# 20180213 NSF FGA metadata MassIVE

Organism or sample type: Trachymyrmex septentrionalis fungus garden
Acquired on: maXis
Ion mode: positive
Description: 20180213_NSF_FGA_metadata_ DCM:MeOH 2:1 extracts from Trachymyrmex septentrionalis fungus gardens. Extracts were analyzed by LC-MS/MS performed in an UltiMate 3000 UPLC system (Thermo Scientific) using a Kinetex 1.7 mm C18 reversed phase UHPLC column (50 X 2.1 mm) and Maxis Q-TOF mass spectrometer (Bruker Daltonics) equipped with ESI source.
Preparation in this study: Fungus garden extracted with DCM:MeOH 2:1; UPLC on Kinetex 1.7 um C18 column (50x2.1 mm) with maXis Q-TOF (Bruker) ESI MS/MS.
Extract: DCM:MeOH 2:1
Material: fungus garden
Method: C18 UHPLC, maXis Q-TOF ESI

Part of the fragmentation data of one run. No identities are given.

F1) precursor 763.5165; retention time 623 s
101.0707,"100";
621.4720,"44";
164.0087,"30";
763.5150,"15";
622.5035,"12";
439.2221,"12";
719.4347,"10";
120.9675,"8";
551.3334,"8";
599.5004,"8";
665.3271,"8";
719.3406,"8";
479.0236,"7";
600.5128,"7";
242.0238,"6";
166.0121,"6";
608.4629,"6";
690.9280,"6";
99.0858,"6";
440.2359,"6";
101.0980,"6";
623.4747,"6"

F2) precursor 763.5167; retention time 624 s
101.0707,"100";
164.0087,"35";
621.4862,"16";
120.9641,"13";
599.5063,"12";
719.4642,"11";
763.5170,"10";
551.3311,"8";
623.4965,"8";
639.4922,"8";
622.4815,"7";
621.4221,"6";
339.2860,"6";
609.2572,"5";
629.5184,"5";
307.2584,"5";
720.4631,"5";
604.4529,"5";
184.0746,"5";
495.2609,"5";
448.2927,"5";
628.4860,"5"

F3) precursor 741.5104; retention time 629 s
741.5039,"100";
599.5000,"21";
463.2778,"9";
600.5119,"7";
107.0822,"7";
137.1330,"6";
355.2225,"6";
263.2485,"5";
421.1787,"5";
599.5605,"5";
603.8956,"5";
123.1045,"4";
415.2881,"4";
156.1324,"4";
337.2758,"4";
195.0081,"3";
109.1083,"3";
207.1743,"3";
464.2877,"3";
242.1307,"3";
601.5318,"3";
163.1472,"3"

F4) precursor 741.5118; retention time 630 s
741.5065,"100";
599.5049,"27";
600.5023,"14";
263.2303,"8";
95.0841,"8";
391.2751,"7";
147.1159,"7";
161.1299,"6";
121.1383,"5";
173.0060,"5";
151.1543,"5";
306.2884,"5";
184.0725,"5";
170.0982,"5";
283.1178,"4";
281.0415,"4";
659.2968,"4";
463.2383,"3";
598.7403,"3";
597.4768,"3";
672.5980,"3";
462.1954,"3"

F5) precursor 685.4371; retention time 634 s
685.4332,"100";
615.4930,"54";
616.4923,"27";
617.5007,"9";
244.1572,"7";
187.0470,"6";
394.2677,"6";
393.3046,"6";
683.4728,"6";
657.4235,"5";
551.8483,"5";
615.5891,"5";
604.2651,"5";
308.2718,"5";
203.1450,"4";
412.9588,"4";
307.1308,"4";
351.1989,"4";
619.7388,"4";
579.2932,"4";
429.2688,"4";
615.3995,"4"

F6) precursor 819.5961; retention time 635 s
819.5981,"100";
707.4717,"19";
817.5864,"18";
472.3768,"6";
705.4671,"6";
236.0227,"6";
707.3915,"5";
293.1750,"5";
149.0548,"5";
708.4673,"5";
609.4119,"4";
706.3140,"4";
815.5383,"4";
763.5848,"4";
499.2991,"4";
306.8201,"4";
713.3049,"4";
320.2262,"4";
575.4813,"3";
817.4525,"3";
633.4802,"3";
273.0737,"3"

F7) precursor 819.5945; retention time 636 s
819.5984,"100";
817.5659,"18";
261.1121,"7";
783.5897,"6";
557.0051,"6";
485.0838,"6";
292.9848,"5";
707.5491,"5";
617.4622,"5";
641.4991,"5";
660.5154,"5";
546.3700,"5";
363.2451,"5";
615.5465,"5";
631.5539,"5";
750.2726,"5";
399.0622,"5";
479.2615,"4";
817.0937,"4";
707.4938,"4";
120.9630,"4";
209.1280,"4"

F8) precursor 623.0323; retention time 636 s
540.0068,"100";
623.0264,"90";
475.9980,"32";
477.9967,"24";
415.9724,"23";
558.0109,"20";
413.9818,"14";
393.9710,"11";
455.9913,"10";
125.9915,"9";
331.9543,"8";
395.9650,"8";
541.0057,"8";
351.9613,"8";
289.9400,"8";
291.9390,"8";
411.9823,"8";
311.9451,"7";
207.9801,"7";
265.9460,"7";
353.9696,"6";
435.9817,"6"

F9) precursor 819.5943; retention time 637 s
819.6027,"100";
707.4694,"23";
817.5695,"22";
602.5108,"13";
95.0834,"13";
124.0875,"13";
659.4949,"12";
601.5264,"11";
547.0131,"11";
461.1956,"10";
660.5269,"10";
801.9814,"10";
815.5589,"9";
469.1637,"8";
700.1313,"8";
501.9675,"8";
705.4480,"7";
713.6011,"7";
489.3017,"7";
747.5874,"7";
439.0560,"7";
518.6315,"6"

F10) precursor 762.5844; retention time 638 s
762.5784,"100";
164.0082,"46";
621.4838,"34";
606.4778,"31";
650.4582,"26";
622.4959,"23";
120.9632,"22";
600.4983,"21";
184.0716,"21";
623.4927,"19";
336.2151,"17";
719.4728,"16";
439.2189,"15";
759.5323,"15";
146.0017,"15";
165.0084,"15";
651.4941,"14";
330.2288,"14";
650.5045,"14";
123.1122,"12";
137.0738,"12";
538.3273,"12"

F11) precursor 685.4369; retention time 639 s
615.4919,"100";
685.4342,"73";
616.4973,"37";
157.1165,"10";
682.1522,"8";
644.0004,"8";
172.9733,"8";
406.3303,"7";
584.4596,"7";
682.1017,"7";
615.3662,"6";
617.5043,"6";
491.2477,"5";
447.1102,"5";
644.3932,"5";
299.0654,"5";
337.2710,"5";
682.2802,"5";
226.9328,"4";
558.0549,"4";
583.9613,"4";
675.2815,"4"

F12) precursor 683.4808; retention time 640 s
615.4955,"100";
616.5045,"35";
101.0956,"11";
587.5178,"11";
378.2455,"10";
381.2396,"10";
487.3213,"8";
617.5106,"8";
677.4426,"8";
618.5604,"8";
681.2510,"8";
377.0638,"7";
337.2816,"7";
591.2680,"7";
467.1906,"7";
389.2540,"7";
608.3900,"6";
679.4193,"6";
617.4565,"6";
285.1837,"6";
593.3533,"5";
243.0982,"5"

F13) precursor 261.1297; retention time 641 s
261.1281,"100";
115.9638,"18";
175.0982,"18";
184.0807,"15";
259.1779,"14";
147.0780,"11";
249.9223,"11";
190.1080,"5"

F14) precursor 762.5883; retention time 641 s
762.5870,"100";
164.0075,"32";
719.4657,"27";
621.4914,"25";
599.4995,"23";
120.9620,"14";
184.0706,"14";
650.4575,"13";
622.4926,"12";
234.1535,"10";
600.5073,"9";
606.4839,"9";
95.0773,"8";
380.2131,"8";
145.0114,"7";
334.1081,"7";
115.9557,"7";
480.2184,"7";
163.8031,"7";
143.0836,"7";
392.2830,"7";
278.1398,"7"

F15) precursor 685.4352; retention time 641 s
685.4397,"100";
615.4995,"81";
616.4968,"51";
314.2784,"18";
217.2060,"14";
400.7719,"14";
338.2622,"14";
683.5786,"12";
302.9758,"11";
617.5056,"11";
225.0353,"11";
231.9413,"11";
575.0531,"10";
316.0574,"9";
351.7256,"9";
295.1445,"9";
383.0070,"9";
149.0944,"9";
616.5614,"8";
592.2795,"7";
683.3805,"7";
304.1600,"7"

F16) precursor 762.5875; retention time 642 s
762.5919,"100";
650.4645,"37";
621.4943,"34";
164.0047,"23";
120.9649,"21";
720.4670,"19";
719.4526,"18";
184.0713,"16";
622.4855,"15";
599.5117,"14";
494.3507,"14";
606.4836,"13";
651.4897,"12";
492.3316,"12";
289.0858,"12";
439.2125,"12";
651.4578,"11";
184.0970,"11";
181.1201,"10";
308.1550,"10";
336.2182,"10";
539.3222,"10"

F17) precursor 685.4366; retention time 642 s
685.4417,"100";
616.4946,"33";
615.5037,"18";
134.9719,"14";
258.1112,"14";
642.2482,"13";
337.2727,"13";
261.1889,"13";
302.9807,"12";
683.2794,"11";
187.1292,"11";
339.1358,"11";
299.0678,"11";
683.5042,"11";
553.3381,"9";
575.3903,"9";
564.5223,"9";
350.1599,"8";
374.1862,"8";
617.4976,"8";
682.5696,"8";
394.3747,"8"

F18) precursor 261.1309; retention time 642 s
261.1326,"100";
148.0866,"18";
241.1284,"13";
160.0805,"12";
185.0384,"11";
193.1207,"11";
121.0592,"9";
201.1355,"9";
184.1033,"7";
230.8612,"5";
245.1448,"4"

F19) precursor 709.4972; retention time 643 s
641.5134,"100";
642.5054,"19";
706.1434,"16";
496.2621,"15";
147.1308,"14";
551.3263,"13";
664.4588,"11";
552.3394,"11";
707.3790,"11";
440.2056,"10";
706.8007,"8";
705.7937,"8";
663.4022,"7";
465.2327,"7";
643.5189,"7";
707.1724,"7";
429.8109,"6";
642.4102,"6";
622.0019,"6";
706.4779,"6";
607.3764,"6";
641.4077,"6"

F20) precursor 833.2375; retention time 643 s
355.0695,"100";
299.0577,"52";
359.0279,"42";
416.0290,"42";
831.6008,"38";
356.0747,"33";
415.0388,"25";
239.0961,"23";
236.0249,"23";
147.0651,"21";
222.0879,"21";
418.9951,"21";
266.9923,"20";
207.0346,"19";
315.1939,"18";
285.0059,"17";
221.0822,"17";
373.0772,"16";
358.0661,"16";
650.5298,"15";
265.0684,"15";
168.0504,"15"

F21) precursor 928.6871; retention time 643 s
928.6895,"100";
553.4445,"19";
730.4579,"19";
926.6583,"18";
884.5414,"18";
858.5662,"13";
869.7031,"12";
575.4949,"11";
645.3951,"11";
223.0614,"10";
578.5093,"10";
756.9874,"10";
886.6350,"10";
661.6843,"9";
575.4235,"9";
718.3565,"8";
679.0641,"6";
362.1667,"5";
868.6319,"5";
377.2917,"5"

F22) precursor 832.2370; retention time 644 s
355.0720,"100";
359.0332,"29";
356.0665,"29";
299.0636,"27";
429.0890,"25";
282.0439,"20";
222.0841,"18";
281.0457,"18";
236.0335,"16";
415.0456,"16";
239.0890,"14";
303.0594,"13";
530.2814,"13";
358.0651,"13";
218.0084,"13";
221.0785,"13";
357.0707,"12";
129.0228,"12";
413.1848,"12";
474.0343,"12";
296.0914,"11";
120.9697,"11"

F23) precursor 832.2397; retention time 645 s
355.0693,"100";
239.0935,"57";
299.0638,"44";
341.0203,"44";
359.0278,"38";
165.1146,"35";
357.0696,"31";
167.0538,"28";
400.1154,"28";
217.0837,"27";
281.0564,"26";
748.1985,"26";
415.0400,"25";
268.0857,"23";
234.0121,"23";
418.0345,"22";
439.2176,"21";
359.0569,"21";
721.4727,"21";
719.4427,"21";
300.0542,"20";
258.0122,"19"

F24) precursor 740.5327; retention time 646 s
599.5033,"100";
600.5070,"27";
135.1114,"21";
738.5519,"20";
719.5010,"20";
245.2229,"20";
504.9608,"15";
167.9938,"14";
243.2085,"13";
286.0422,"12";
338.2717,"12";
193.1529,"12";
672.0156,"12";
408.2960,"11";
470.2467,"11";
292.1394,"10";
321.2407,"10";
379.2940,"10";
287.8391,"10";
461.2943,"10";
436.9493,"9";
337.2734,"8"

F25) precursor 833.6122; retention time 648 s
833.6067,"100";
236.0283,"23";
239.0928,"18";
285.0879,"15";
267.0809,"14";
831.6156,"14";
439.2129,"13";
721.4748,"9";
796.5755,"9";
265.2499,"8";
268.0917,"8";
355.0602,"8";
267.1555,"8";
269.0891,"8";
558.3317,"7";
357.0886,"7";
829.6348,"7";
224.0568,"6";
748.4927,"6";
624.9747,"6";
251.1451,"6";
217.0417,"6"

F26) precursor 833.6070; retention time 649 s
833.6084,"100";
831.6323,"41";
267.0852,"27";
355.0725,"22";
285.0962,"20";
195.1008,"18";
149.0453,"13";
236.0280,"13";
773.5961,"12";
239.9949,"11";
107.0466,"11";
661.4863,"10";
239.0960,"10";
356.0891,"9";
341.0251,"9";
309.2098,"9";
282.0479,"8";
204.0723,"8";
437.2167,"8";
286.1018,"8";
721.4865,"8";
221.0845,"8"

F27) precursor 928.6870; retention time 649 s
928.6780,"100";
926.6744,"19";
438.7992,"13";
844.0844,"12";
362.1551,"12";
581.2864,"11";
924.1423,"11";
316.1644,"10";
604.8630,"10";
181.1402,"10";
276.1284,"9";
619.4954,"9";
311.2517,"9";
621.4870,"8";
759.5809,"8";
291.1662,"7";
696.3528,"7";
299.0471,"7";
803.5452,"7";
763.5099,"7";
925.4277,"7";
920.5804,"6"

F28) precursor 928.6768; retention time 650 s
928.6844,"100";
316.1458,"19";
926.6473,"17";
292.9439,"12";
299.0589,"11";
702.3801,"11";
259.0862,"10";
445.0459,"10";
880.1611,"10";
295.1208,"9";
362.1496,"9";
559.2640,"9";
762.4973,"9";
757.4940,"8";
926.7490,"7";
636.5128,"7";
640.4922,"7";
709.0005,"7";
757.5344,"7";
759.0287,"6";
804.5106,"6";
226.9500,"6"

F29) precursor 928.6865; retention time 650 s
928.6844,"100";
869.6872,"17";
164.0117,"12";
868.6686,"12";
727.4813,"10";
802.5229,"10";
123.1215,"10";
316.1437,"10";
926.8385,"10";
362.1694,"9";
205.0494,"9";
926.6633,"9";
925.7015,"8";
163.0766,"8";
608.0239,"8";
265.9215,"8";
857.5009,"8";
862.5300,"8";
338.1640,"7";
477.2061,"7";
281.0314,"7";
844.0614,"7"

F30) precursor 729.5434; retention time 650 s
729.5470,"100";
685.4380,"41";
686.4510,"35";
219.1759,"24";
245.0509,"19";
727.4585,"18";
661.5209,"13";
471.0026,"13";
395.2144,"12";
461.2072,"12";
727.9879,"11";
412.2957,"11";
479.0100,"10";
432.2413,"9";
688.4241,"9";
469.0295,"9";
648.9902,"9";
687.4238,"9";
386.9849,"8";
523.0342,"8";
711.5212,"7";
411.3503,"7"

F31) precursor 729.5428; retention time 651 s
729.5428,"100";
685.4231,"26";
449.3081,"17";
727.9639,"16";
686.4276,"10";
705.4769,"8";
133.0642,"8";
643.9620,"8";
365.0026,"7";
104.1202,"7";
173.0976,"7";
276.9371,"7";
135.9714,"7";
686.9858,"6";
725.8257,"6";
265.9586,"6";
328.2887,"5";
335.2249,"5";
308.1775,"5";
687.3973,"5";
670.5912,"5";
711.5135,"5"

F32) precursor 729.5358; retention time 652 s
729.5441,"100";
685.4370,"18";
191.0984,"10";
686.4543,"8";
725.4528,"8";
184.0778,"7";
331.1752,"7";
336.2326,"7";
339.1494,"6";
206.8511,"6";
431.2951,"6";
124.0823,"6";
461.1989,"6";
706.1683,"6";
704.4481,"5";
706.4743,"5";
147.0532,"5";
727.5845,"5";
270.1560,"5";
318.2204,"5";
654.2595,"5";
239.0409,"5"

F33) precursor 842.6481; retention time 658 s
842.6387,"100";
840.6340,"47";
138.0595,"19";
315.2319,"12";
731.5432,"11";
369.2363,"10";
777.2115,"10";
355.0932,"9";
225.0359,"9";
386.2203,"9";
840.7249,"9";
773.0108,"9";
483.3268,"8";
330.1307,"8";
617.3944,"8";
373.0148,"8";
225.1165,"8";
758.4738,"7";
623.3058,"7";
384.3215,"7";
641.0459,"7";
673.4279,"6"

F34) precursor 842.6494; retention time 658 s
842.6448,"100";
840.6431,"33";
730.5156,"14";
473.1413,"11";
170.9851,"9";
303.1967,"9";
554.9954,"8";
331.1902,"8";
630.4600,"8";
728.6552,"8";
640.9164,"8";
776.2349,"8";
391.2095,"7";
841.0858,"6";
495.0254,"6";
727.4124,"6";
799.3713,"6";
719.0723,"5";
329.1984,"5";
839.3665,"5";
729.5082,"4";
731.5522,"4"

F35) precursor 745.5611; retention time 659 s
745.5579,"100";
633.4258,"23";
634.4413,"13";
605.5721,"10";
106.9627,"9";
335.2094,"9";
187.1431,"8";
743.5360,"8";
199.9607,"8";
644.6174,"8";
423.1223,"8";
744.0525,"7";
225.0420,"7";
634.2930,"7";
675.5514,"7";
337.9307,"6";
635.4430,"6";
742.1021,"6";
463.2350,"6";
711.4196,"6";
734.0549,"6";
632.8849,"5"

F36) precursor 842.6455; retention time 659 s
842.6441,"100";
216.1480,"9";
190.9959,"9";
459.2882,"8";
307.2849,"8";
236.0304,"7";
294.0441,"7";
349.1978,"7";
572.9897,"7";
244.0010,"7";
840.7856,"7";
504.4231,"7";
557.3297,"7";
209.1129,"7";
774.5990,"7";
490.3955,"6";
758.5175,"6";
477.3215,"6";
733.0103,"6";
588.2148,"6";
711.0654,"6";
169.0450,"6"

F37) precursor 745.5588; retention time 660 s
745.5586,"100";
633.4352,"13";
521.3164,"10";
743.5365,"6";
318.9611,"5";
676.5227,"5";
601.5334,"4";
582.9510,"4";
634.4258,"4";
633.3295,"4";
129.0877,"3";
291.1645,"3";
231.0982,"3";
635.4398,"3";
636.4442,"3";
568.4265,"3";
517.3604,"3";
306.0647,"3";
512.1516,"3";
533.1880,"3";
635.3691,"3";
239.0598,"3"

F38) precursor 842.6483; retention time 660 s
842.6509,"100";
840.6152,"14";
730.5240,"11";
840.6548,"8";
337.1516,"5";
728.5033,"5";
785.5547,"5";
729.5195,"5";
493.3400,"4";
709.0803,"4";
388.2467,"4";
223.1710,"4";
139.0729,"4";
658.2452,"4";
670.9952,"4";
707.4617,"4";
731.5786,"3";
797.4192,"3";
381.2245,"3";
477.1062,"3";
477.3214,"3";
734.4863,"3"

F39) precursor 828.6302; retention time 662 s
828.6271,"100";
391.2779,"85";
207.1371,"21";
222.1614,"16";
267.1607,"12";
392.3016,"12";
758.5985,"12";
378.2711,"12";
319.2557,"12";
575.4240,"12";
391.3236,"11";
600.5446,"11";
339.2645,"10";
515.3309,"10";
279.1673,"9";
267.1291,"8";
390.9403,"8";
766.0247,"8";
185.0148,"8";
575.3534,"8";
757.0175,"8";
221.0765,"7"

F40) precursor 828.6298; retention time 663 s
828.6248,"100";
391.2800,"72";
575.4347,"27";
393.2743,"24";
530.2800,"22";
718.5407,"20";
464.3271,"17";
824.5444,"16";
207.1310,"15";
589.5153,"15";
392.0029,"15";
392.2817,"14";
378.2697,"14";
417.8958,"13";
138.0694,"13";
589.4668,"12";
350.1925,"11";
197.1111,"11";
222.1580,"10";
322.1356,"10";
775.6468,"10";
405.3377,"10"

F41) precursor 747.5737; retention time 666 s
747.5751,"100";
635.4425,"20";
745.5595,"14";
636.4570,"9";
633.4421,"4";
637.4552,"3";
523.3185,"3";
409.1856,"2";
164.0112,"2";
522.2956,"1";
505.3136,"1";
634.4387,"1";
463.2790,"1";
372.0584,"1";
577.4539,"1";
393.2004,"1";
460.2106,"1";
115.9603,"1";
542.9877,"1";
117.9596,"1";
403.0284,"1";
466.3053,"1"

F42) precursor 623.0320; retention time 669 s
623.0375,"100";
540.0072,"100";
477.9879,"71";
331.9502,"40";
558.0100,"35";
393.9787,"29";
395.9649,"22";
413.9769,"21";
475.9953,"21";
455.9873,"17";
289.9340,"16";
560.0510,"16";
420.2602,"15";
290.9259,"14";
401.0077,"13";
351.9654,"12";
498.0240,"12";
291.9358,"12";
155.9903,"12";
479.0104,"12";
352.9419,"11";
373.9581,"11"

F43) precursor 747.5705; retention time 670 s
747.5735,"100";
745.5579,"92";
633.4310,"21";
634.4382,"20";
635.4602,"19";
521.3126,"12";
411.2027,"9";
524.3160,"8";
299.1250,"8";
337.2370,"7";
392.2306,"6";
386.2646,"6";
632.7467,"6";
475.0268,"5";
523.3231,"5";
715.5370,"5";
659.2855,"5";
522.2901,"5";
745.6641,"4";
717.5286,"4";
463.2941,"4";
171.0525,"4"

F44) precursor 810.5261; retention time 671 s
236.0306,"100";
138.0562,"20";
598.4910,"14";
575.5072,"13";
810.5244,"13";
625.5114,"12";
752.4969,"11";
171.0370,"11";
427.3334,"10";
636.4496,"10";
218.0196,"9";
746.5293,"9";
267.9693,"9";
169.0497,"9";
335.1506,"8";
696.5210,"8";
747.5624,"8";
603.5181,"8";
356.9613,"7";
439.1493,"7";
745.0161,"7";
601.5251,"7"

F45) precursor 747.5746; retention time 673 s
747.5694,"100";
745.5582,"67";
635.4479,"18";
633.4335,"15";
521.3096,"11";
634.4379,"9";
523.3273,"6";
409.1802,"6";
636.4381,"5";
659.2065,"4";
459.3105,"3";
613.2630,"3";
218.1136,"3";
213.0251,"3";
745.3538,"3";
378.9936,"3";
524.3372,"3";
739.4210,"3";
371.9699,"3";
514.3575,"3";
546.3589,"3";
503.2997,"3"

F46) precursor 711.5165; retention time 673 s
643.5256,"100";
644.5207,"26";
711.5262,"16";
158.9674,"15";
709.3442,"14";
645.5143,"12";
681.5096,"11";
552.3319,"9";
453.2344,"9";
435.3045,"9";
496.2686,"9";
327.2309,"8";
551.3254,"8";
607.3845,"8";
643.6293,"8";
643.3293,"7";
664.4612,"7";
708.1911,"7";
573.3842,"7";
709.4440,"6";
666.4832,"5";
643.4318,"4"

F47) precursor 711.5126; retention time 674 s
643.5201,"100";
644.5215,"22";
253.0973,"16";
645.5374,"15";
459.1623,"15";
327.2293,"12";
513.4211,"11";
492.7685,"10";
709.1392,"10";
647.4031,"10";
592.5458,"9";
547.9764,"9";
600.4351,"8";
643.4177,"7";
605.9877,"7";
551.3271,"6";
605.0336,"5"

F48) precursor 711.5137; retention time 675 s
643.5238,"100";
644.5231,"29";
644.5565,"20";
495.2754,"13";
173.1150,"11";
480.2408,"11";
552.3349,"10";
629.9843,"10";
427.3762,"9";
389.1719,"9";
639.0294,"9";
273.1623,"9";
709.1687,"9";
181.9415,"8";
337.0723,"8";
608.4040,"8";
372.8135,"8";
642.7514,"7";
573.4852,"7";
310.1001,"6";
589.5122,"6";
709.4280,"5"

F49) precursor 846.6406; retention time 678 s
846.6479,"100";
532.4954,"34";
317.1980,"26";
404.2867,"21";
411.2183,"21";
708.1777,"21";
844.0431,"19";
780.4243,"19";
734.5095,"18";
814.5449,"18";
804.4211,"17";
464.2332,"15";
378.2750,"15";
843.5316,"15";
375.1158,"14";
843.6700,"13";
368.1522,"12";
564.2156,"12";
712.5134,"12";
708.6253,"12";
625.9805,"11";
844.0946,"11"

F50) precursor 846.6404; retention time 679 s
846.6460,"100";
843.5671,"17";
842.6344,"15";
600.9600,"12";
842.2605,"11";
607.4539,"11";
429.0868,"9";
339.1921,"9";
843.6472,"8";
787.6227,"8";
825.1783,"7";
734.4961,"7";
673.4777,"7";
489.2441,"6";
409.1768,"6";
605.4604,"6";
620.4044,"6";
764.9773,"6";
801.5865,"6";
721.4695,"6";
735.5198,"6";
713.0167,"6"

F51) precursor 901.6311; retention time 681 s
901.6328,"100";
695.4600,"18";
795.3274,"12";
355.1305,"8";
524.2619,"8";
577.5151,"7"

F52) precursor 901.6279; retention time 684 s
261.1761,"100";
620.0015,"96";
521.0110,"77";
420.0230,"69";
577.5190,"63";
840.0173,"63";
483.2634,"62";
620.3522,"56";
745.6035,"56";
326.2497,"54";
337.1585,"54";
371.2404,"51";
231.1868,"49";
599.5020,"44";
891.5485,"39";
815.9756,"37";
801.0283,"36";
898.7629,"28"

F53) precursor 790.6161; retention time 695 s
722.6254,"100";
723.6283,"63";
724.6511,"22";
420.2684,"16";
146.0197,"13";
576.4822,"13";
790.6151,"13";
147.1181,"11";
705.3484,"9";
120.9868,"8";
576.5207,"8";
735.4874,"7";
653.4740,"7";
421.2732,"7";
542.9360,"7";
394.2688,"6";
224.1128,"6";
291.9456,"6";
722.4288,"6";
557.4036,"6";
722.4825,"6";
531.3958,"6"

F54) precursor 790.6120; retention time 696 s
722.6231,"100";
723.6191,"40";
724.6202,"20";
184.0727,"17";
420.2668,"16";
123.1174,"12";
722.5587,"9";
414.1902,"8";
745.5089,"8";
485.0280,"8";
578.3599,"8";
204.9702,"7";
341.0009,"7";
289.0755,"6";
421.2809,"6";
704.5812,"5";
724.6979,"5";
726.6345,"5";
750.9972,"5";
674.4332,"4";
737.0029,"4";
421.0532,"3"

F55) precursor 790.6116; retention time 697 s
722.6203,"100";
723.6345,"66";
724.6267,"25";
420.2641,"19";
184.0711,"14";
576.4995,"12";
177.1676,"11";
754.3838,"11";
263.2383,"10";
633.4136,"9";
371.2475,"9";
655.2279,"8";
429.2872,"8";
722.4279,"8";
724.4315,"8";
159.0051,"7";
722.7088,"6";
569.4302,"6";
422.2687,"6";
493.0831,"5";
709.3865,"5";
724.2062,"4"

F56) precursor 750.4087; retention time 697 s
709.3784,"100";
711.3787,"49";
710.3753,"41";
712.3731,"13";
395.1827,"9";
702.5259,"8";
440.3093,"8";
748.8469,"8";
135.0784,"7";
746.5300,"6";
659.2791,"6";
464.3469,"6";
109.1007,"6";
579.3365,"6";
686.0067,"6";
713.8956,"5";
694.3450,"5";
605.1025,"5";
449.2452,"5";
713.4725,"5";
709.4908,"5";
748.5029,"5"

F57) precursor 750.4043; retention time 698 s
709.3766,"100";
711.3772,"45";
710.3745,"34";
712.3796,"18";
713.3683,"4";
353.2212,"4";
695.3405,"3";
693.3467,"3"

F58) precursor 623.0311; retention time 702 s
540.0140,"100";
623.0255,"93";
477.9873,"50";
558.0107,"50";
455.9794,"27";
393.9675,"26";
311.9528,"24";
541.0011,"23";
620.3835,"23";
457.9714,"21";
475.9802,"21";
214.1660,"20";
352.9480,"20";
269.9433,"19";
351.9590,"19";
277.0494,"17";
249.9802,"16";
313.0768,"16";
323.1567,"15";
476.0965,"14";
250.9100,"14";
343.0192,"14"

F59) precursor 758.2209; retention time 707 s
299.0608,"100";
355.0728,"54";
359.0316,"39";
221.0822,"31";
281.0504,"30";
239.0947,"30";
415.0302,"29";
416.0327,"22";
504.1162,"21";
360.0220,"20";
341.0177,"20";
167.0540,"17";
283.0312,"15";
184.0777,"15";
164.0048,"13";
149.0380,"13";
429.1079,"12";
225.0355,"12";
417.0487,"12";
326.9681,"12";
300.0640,"11";
735.0530,"11"

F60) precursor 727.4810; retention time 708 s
727.4793,"100";
725.1635,"21";
685.4329,"20";
725.8471,"16";
334.2083,"15";
725.4348,"14";
681.5966,"14";
687.0283,"14";
241.0334,"13";
601.2002,"12";
725.4933,"11";
724.2560,"10";
562.5889,"9";
594.9895,"9";
365.1340,"8";
592.0607,"8";
657.5264,"8";
322.9711,"8";
550.4880,"7";
725.3296,"7";
507.0804,"7";
333.2171,"7"

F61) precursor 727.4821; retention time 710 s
727.4822,"100";
724.8856,"22";
724.8256,"17";
669.6229,"16";
725.7064,"16";
685.4385,"15";
424.3507,"15";
330.8385,"13";
189.0170,"12";
136.1156,"12";
199.9940,"12";
265.9639,"11";
583.4741,"11";
686.4423,"11";
687.4670,"10";
236.9973,"9";
519.0020,"9";
666.9487,"8";
467.1007,"7";
725.4512,"7";
674.3555,"7";
715.5468,"7"

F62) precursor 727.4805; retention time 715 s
727.4791,"100";
725.1644,"14";
685.4312,"8";
724.8371,"8";
511.2774,"6";
641.3003,"6";
213.0918,"6";
725.8393,"6";
611.4608,"5";
650.6053,"5";
725.4860,"5";
278.9745,"5";
724.6914,"5";
161.9695,"5";
589.9947,"4";
725.4379,"4";
380.0650,"4";
295.2245,"4";
723.5305,"3";
523.2746,"3";
665.9557,"3";
670.5851,"3"

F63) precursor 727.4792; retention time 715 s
727.4811,"100";
725.1657,"10";
686.4338,"6";
381.3145,"5";
396.8790,"5";
685.4208,"5";
725.5298,"5";
461.2542,"5";
415.9882,"4";
181.9511,"4";
293.1903,"4";
620.0938,"4";
583.4406,"4";
706.4968,"4";
725.2352,"4";
725.4650,"4";
589.5380,"4";
579.5381,"4";
584.4886,"4";
438.2810,"4";
287.1543,"3";
690.8088,"3"
